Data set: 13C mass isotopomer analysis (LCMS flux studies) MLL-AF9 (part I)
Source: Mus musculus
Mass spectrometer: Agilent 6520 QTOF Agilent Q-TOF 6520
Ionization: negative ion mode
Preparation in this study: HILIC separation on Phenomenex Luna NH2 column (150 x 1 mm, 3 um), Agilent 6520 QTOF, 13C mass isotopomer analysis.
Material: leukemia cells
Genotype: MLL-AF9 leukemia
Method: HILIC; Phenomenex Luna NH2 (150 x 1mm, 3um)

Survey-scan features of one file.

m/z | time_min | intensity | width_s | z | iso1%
779.555 | 8.85 | 8.4e3 | 129 | - | -
804.567 | 8.90 | 8.5e3 | 178 | - | -
496.267 | 8.90 | 8.4e3 | 22 | 1 | 29
778.552 | 8.93 | 1.7e4 | 137 | - | -
129.038 | 9.06 | 7.3e3 | 91 | - | -
746.511 | 9.16 | 7.6e3 | 165 | - | -
764.525 | 9.16 | 6.7e3 | 165 | - | -
218.101 | 9.21 | 8.8e3 | 83 | - | -
887.557 | 9.25 | 1.5e4 | 120 | - | -
732.481 | 9.25 | 8.4e3 | 122 | - | -
886.553 | 9.30 | 4.3e4 | 111 | - | -
836.537 | 9.30 | 3.0e4 | 120 | 1 | 30
113.035 | 9.30 | 2.6e4 | 32 | - | -
131.045 | 9.31 | 1.3e5 | 32 | 1 | 6
114.019 | 9.31 | 1.8e4 | 33 | - | -
128.034 | 9.35 | 1.0e5 | 90 | - | -
885.550 | 9.35 | 8.2e4 | 113 | - | -
862.553 | 9.36 | 1.7e4 | 160 | - | -
758.496 | 9.38 | 1.3e4 | 143 | - | -
861.549 | 9.41 | 3.2e4 | 160 | - | -
809.518 | 9.41 | 1.4e4 | 136 | 1 | 51
838.397 | 9.43 | 2.1e4 | 102 | 1 | 46
835.534 | 9.45 | 6.0e4 | 123 | - | -
154.061 | 9.66 | 2.3e4 | 45 | 1 | 10
192.032 | 9.91 | 2.0e4 | 66 | - | -
146.045 | 9.95 | 8.1e3 | 69 | 1 | 11
635.209 | 9.95 | 7.7e3 | 349 | - | -
272.006 | 10.05 | 7.8e3 | 28 | 1 | 9
214.047 | 10.06 | 9.7e4 | 25 | 1 | 8
332.060 | 10.13 | 6.6e3 | 36 | - | -
519.108 | 10.28 | 1.9e4 | 160 | - | -
442.133 | 10.30 | 1.2e4 | 358 | - | -
443.129 | 10.31 | 1.7e4 | 356 | - | -
521.107 | 10.31 | 9.5e3 | 165 | - | -
217.082 | 10.33 | 2.7e4 | 96 | 1 | 11
325.032 | 10.33 | 9.8e3 | 138 | - | -
247.040 | 10.40 | 1.3e4 | 192 | - | -
520.110 | 10.40 | 7.5e3 | 146 | - | -
576.494 | 10.43 | 2.3e4 | 137 | 1 | 35
249.031 | 10.48 | 7.1e3 | 32 | - | -
